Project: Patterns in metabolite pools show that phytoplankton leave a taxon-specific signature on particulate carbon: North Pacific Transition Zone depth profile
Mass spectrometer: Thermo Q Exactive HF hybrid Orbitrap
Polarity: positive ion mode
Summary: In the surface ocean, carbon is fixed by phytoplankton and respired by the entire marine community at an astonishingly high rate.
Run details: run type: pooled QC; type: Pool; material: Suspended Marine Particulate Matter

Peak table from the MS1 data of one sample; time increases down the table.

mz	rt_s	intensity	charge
137.935	330	8.8e4	-
150.993	330	5.5e4	-
164.071	330	5.2e4	-
336.326	330	4.9e4	-
138.091	330	4.8e4	-
131.049	330	4.2e4	-
275.143	330	4.2e4	-
172.097	330	3.2e4	-
174.136	331	2.6e5	-
196.108	331	1.6e5	-
236.910	331	1.6e5	-
78.034	331	9.7e4	-
405.200	331	8.5e4	-
398.994	331	7.0e4	-
339.621	331	6.3e4	-
249.135	331	5.7e4	-
164.118	331	5.3e4	-
107.050	331	5.2e4	-
197.122	331	5.0e4	-
91.042	331	4.7e4	-
131.162	331	4.2e4	-
71.061	331	4.1e4	-
458.883	332	2.2e5	-
277.935	332	1.0e5	-
138.175	332	8.7e4	-
224.095	332	8.2e4	-
275.103	332	7.4e4	-
428.275	332	7.1e4	-
196.004	332	6.2e4	-
150.066	332	6.0e4	-
63.058	332	4.9e4	-
105.045	332	4.7e4	-
187.999	332	4.5e4	-
120.065	332	3.3e4	-
152.107	332	3.2e4	-
93.058	333	1.8e5	-
446.865	333	1.5e5	-
533.800	333	1.3e5	-
329.936	333	7.6e4	-
137.107	333	6.3e4	-
147.977	333	6.3e4	-
313.143	333	6.0e4	-
79.042	333	5.4e4	-
182.081	333	5.2e4	-
128.107	333	5.0e4	-
197.129	333	4.3e4	-
331.202	333	4.3e4	-
170.129	333	4.0e4	-
456.885	334	2.6e5	-
219.899	334	2.4e5	-
310.830	334	1.7e5	-
315.043	334	1.6e5	-
308.832	334	1.4e5	-
235.075	334	1.3e5	-
339.920	334	9.4e4	-
368.822	334	7.1e4	-
407.092	334	7.0e4	-
250.941	334	4.9e4	-
189.002	334	4.6e4	-
366.823	334	4.5e4	-
221.897	335	2.5e5	-
417.775	335	2.4e5	-
502.711	335	2.0e5	-
281.821	335	1.8e5	-
354.940	335	1.7e5	-
167.007	335	1.7e5	-
234.912	335	1.6e5	-
137.637	335	1.6e5	3
138.475	335	1.6e5	-
279.889	335	1.5e5	-
373.962	335	1.1e5	-
547.815	335	1.1e5	-
275.937	335	1.1e5	-
506.707	335	9.1e4	-
460.881	335	4.9e4	-
173.129	335	4.8e4	-
186.222	335	4.4e4	-
130.967	335	2.0e5	-
132.965	335	1.2e5	-
500.713	335	1.2e5	-
385.110	335	1.2e5	-
152.948	335	9.7e4	-
400.973	335	9.0e4	-
317.041	335	8.3e4	-
349.143	335	7.5e4	-
308.161	335	7.1e4	-
331.934	335	6.7e4	-
220.118	335	5.7e4	-
252.940	335	5.6e4	-
618.179	335	5.2e4	-
593.642	335	4.7e4	-
187.097	335	4.4e4	-
209.915	335	3.3e4	-
283.819	337	2.4e5	-
105.954	337	1.8e5	-
504.709	337	1.7e5	-
145.979	337	1.7e5	-
285.817	337	1.1e5	-
227.491	337	7.5e4	-
223.896	337	6.2e4	-
372.752	337	5.5e4	-
549.814	337	5.3e4	-
101.108	337	5.1e4	-
301.028	337	3.6e4	-
155.093	337	3.3e4	-
64.016	337	2.2e5	-
531.801	337	1.2e5	-
545.817	337	9.9e4	-
160.037	337	8.1e4	-
535.798	337	7.8e4	-
312.828	337	7.5e4	-
314.908	337	5.4e4	-
301.176	337	5.3e4	-
370.820	337	4.9e4	-
170.092	337	4.8e4	-
147.055	337	4.6e4	-
164.093	337	4.5e4	-
415.858	337	3.6e4	-
636.748	337	3.4e4	-
238.914	338	1.6e5	-
253.941	338	1.3e5	-
196.885	338	1.0e5	-
115.087	338	5.4e4	-
145.097	338	5.0e4	-
367.952	338	4.3e4	-
255.939	339	1.0e5	-
175.087	339	5.7e4	-
402.971	339	4.7e4	-
310.128	339	4.4e4	-
97.065	339	3.4e4	-
313.996	340	5.9e4	-
332.186	340	5.3e4	-
114.128	340	5.0e4	-
110.080	340	4.2e4	-
152.071	340	4.0e4	-
193.002	340	4.0e4	-
285.181	341	4.2e4	-
299.160	341	3.8e4	-
366.210	341	3.8e4	-
140.118	342	5.5e4	-
277.199	342	5.0e4	-
141.102	342	4.9e4	-
288.144	342	4.6e4	-
562.890	342	4.4e4	-
219.124	342	3.6e4	-
138.091	343	4.7e4	-
353.353	343	4.3e4	-
203.129	343	3.4e4	-
158.118	344	1.8e5	-
187.004	344	7.8e4	-
336.326	344	5.1e4	-
122.097	344	5.0e4	-
492.323	344	3.7e4	-
121.076	344	3.5e4	-
187.999	344	3.4e4	-
326.925	345	5.7e4	-
167.118	345	5.0e4	-
200.128	345	4.7e4	-
144.077	345	4.1e4	-
153.139	345	3.7e4	-
165.139	345	3.5e4	-
144.065	345	3.5e4	-
354.051	346	6.1e4	-
210.113	347	4.5e4	-
279.019	347	4.0e4	-
298.274	347	3.5e4	-
336.147	347	3.2e4	-
262.144	347	3.1e4	-
280.121	347	4.7e4	-
208.108	347	4.6e4	-
178.986	347	3.4e4	-
415.212	347	3.3e4	-
124.041	348	7.2e4	-
314.146	348	4.6e4	-
191.129	348	4.2e4	-
169.108	349	3.1e4	-
102.075	350	4.0e4	-
226.108	350	3.2e4	-
161.096	351	3.9e4	-
206.129	351	3.2e4	-
84.058	352	8.6e4	-
179.118	352	4.3e4	-
230.059	353	3.6e4	-
339.621	353	3.3e4	-
73.077	354	5.8e4	-
137.082	354	5.3e4	-
214.127	355	4.2e4	-
227.212	355	3.0e4	-
180.044	356	3.6e4	-
169.134	356	3.6e4	-
94.547	357	4.0e4	-
238.119	357	3.1e4	-
106.053	358	3.6e4	-
71.061	358	3.1e4	-
138.049	359	4.2e4	-
414.260	359	3.7e4	-
343.150	360	1.2e5	-
209.129	360	4.0e4	-
284.197	360	3.6e4	-
249.185	360	3.4e4	-
253.118	361	4.4e4	-
115.087	361	4.2e4	-
210.124	361	4.0e4	-
90.055	361	3.8e4	-
164.107	361	3.1e4	-
218.139	363	2.2e5	-
136.022	363	4.2e4	-
206.129	363	3.8e4	-
212.895	363	3.2e4	-
211.299	363	3.2e4	-
241.155	364	2.3e5	-
164.082	364	8.4e4	-
174.113	364	4.8e4	-
136.076	364	4.3e4	-
131.162	364	4.2e4	-
318.170	364	3.9e4	-
147.977	364	3.9e4	-
117.102	364	3.8e4	-
259.255	364	3.7e4	-
100.051	364	3.4e4	-
253.093	365	5.8e4	-
204.124	365	5.0e4	-
168.088	365	3.7e4	-
187.097	365	3.5e4	-
253.941	366	3.3e4	-
242.284	367	3.6e4	-
191.129	368	3.8e4	-
195.124	369	7.1e4	-
122.060	369	4.2e4	-
331.202	369	3.8e4	-
245.150	369	3.0e4	-
136.087	369	2.8e5	-
210.087	369	1.1e5	-
336.181	369	9.0e4	-
124.041	369	7.5e4	-
275.143	369	4.7e4	-
189.002	369	4.3e4	-
202.108	369	4.1e4	-
186.113	369	3.9e4	-
167.101	369	3.8e4	-
374.229	369	3.7e4	-
242.158	369	3.5e4	-
194.093	369	3.4e4	-
432.238	369	3.4e4	-
186.222	369	3.3e4	-
343.186	370	4.9e4	-
95.086	370	4.4e4	-
147.977	370	3.6e4	-
238.119	370	3.5e4	-
177.102	370	3.3e4	-
397.233	370	3.2e4	-
300.192	371	1.5e5	-
192.113	371	6.4e4	-
123.055	371	5.5e4	-
226.180	371	4.6e4	-
244.133	371	4.0e4	-
423.120	371	3.9e4	-
165.139	371	3.5e4	-
190.050	371	3.5e4	-
209.103	371	3.1e4	-
220.119	371	3.1e4	-
214.127	371	3.1e4	-
192.123	372	1.5e5	-
163.087	372	4.9e4	-
176.093	372	4.1e4	-
325.849	372	3.4e4	-
298.274	372	3.1e4	-
152.047	373	5.5e4	-
272.150	373	3.5e4	-
154.086	373	3.4e4	-
82.066	375	4.2e4	-
288.144	375	3.8e4	-
210.160	376	1.5e5	-
399.394	376	3.2e4	-
397.912	377	6.1e4	-
362.067	377	4.9e4	-
150.091	377	3.8e4	-
256.263	377	3.4e4	-
161.096	377	3.3e4	-
188.092	378	1.4e5	-
211.144	378	6.2e4	-
170.092	378	5.0e4	-
249.185	378	3.2e4	-
339.621	379	4.8e4	-
96.081	379	4.6e4	-
184.108	379	5.2e4	-
244.264	379	3.9e4	-
353.353	379	3.8e4	-
166.117	379	3.6e4	-
113.035	379	3.6e4	-
445.666	379	3.4e4	-
215.103	379	3.4e4	-
135.067	380	8.6e4	-
380.174	380	6.5e4	-
128.071	380	5.7e4	-
114.055	380	5.7e4	-
219.124	380	4.6e4	-
244.119	380	4.2e4	-
153.139	380	4.0e4	-
194.093	380	3.6e4	-
284.295	380	3.6e4	-
60.082	380	3.3e4	-
122.060	381	4.0e4	-
135.102	381	4.0e4	-
240.123	381	3.7e4	-
241.004	381	3.6e4	-
234.134	381	3.5e4	-
106.053	381	3.3e4	-
87.092	382	4.9e4	-
238.118	382	3.3e4	-
155.082	383	2.6e5	-
165.077	383	2.4e5	-
182.129	383	5.0e4	-
172.097	383	4.4e4	-
115.050	383	4.2e4	-
230.059	383	4.0e4	-
540.213	383	3.3e4	-
366.210	383	3.1e4	-
138.103	384	8.0e4	-
73.077	384	4.8e4	-
196.144	384	4.7e4	-
177.077	384	4.4e4	-
158.154	385	4.6e4	-
170.129	385	4.4e4	-
133.076	385	3.5e4	-
242.158	386	4.1e4	-
126.055	386	3.5e4	-
121.076	386	3.1e4	-
242.284	387	3.8e4	-
213.094	388	1.5e5	-
113.084	388	5.7e4	-
169.108	388	3.9e4	-
174.103	388	3.9e4	-
551.707	388	3.7e4	-
288.144	388	3.5e4	-
108.056	388	3.4e4	-
330.264	388	3.4e4	-
186.222	388	3.0e4	-
124.041	389	9.9e4	-
120.066	389	4.2e4	-
331.202	389	3.8e4	-
342.218	389	3.8e4	-
156.113	389	3.7e4	-
154.086	389	3.7e4	-
211.108	389	3.6e4	-
446.865	389	3.5e4	-
195.113	389	5.3e4	-
246.134	389	5.2e4	-
394.189	389	4.7e4	-
107.049	389	3.6e4	-
97.065	389	3.3e4	-
225.207	390	1.9e5	-
100.059	390	4.8e4	-
197.129	390	4.5e4	-
279.159	390	4.2e4	-
90.055	390	3.2e4	-
212.895	390	3.1e4	-
256.166	391	6.0e4	-
284.197	391	3.5e4	-
211.299	391	3.4e4	-
154.061	391	3.3e4	-
161.092	392	5.5e4	-
188.128	392	5.4e4	-
155.118	392	4.7e4	-
143.067	392	4.0e4	-
147.977	392	3.6e4	-
399.911	393	7.5e4	-
158.081	393	4.8e4	-
136.022	393	3.7e4	-
249.185	393	3.5e4	-
89.035	393	3.3e4	-
398.994	393	3.0e4	-
230.103	394	3.4e4	-
106.053	394	3.2e4	-
229.118	395	6.2e4	-
143.154	395	4.8e4	-
122.547	395	3.8e4	-
279.019	395	3.4e4	-
117.147	396	1.5e5	-
222.149	396	5.9e4	-
165.071	396	5.8e4	-
163.133	396	4.8e4	-
194.093	396	3.9e4	-
130.050	397	5.4e4	-
113.048	397	4.3e4	-
447.161	397	4.3e4	-
357.098	397	3.9e4	-
115.050	397	3.9e4	-
130.134	397	3.8e4	-
414.989	398	1.9e5	-
167.045	398	6.0e4	-
259.255	398	5.0e4	-
440.189	398	4.4e4	-
135.102	398	3.3e4	-
82.014	398	3.3e4	-
366.210	398	3.1e4	-
238.107	399	2.3e5	1
455.189	399	1.8e5	1
461.168	399	6.1e4	-
182.104	399	4.9e4	-
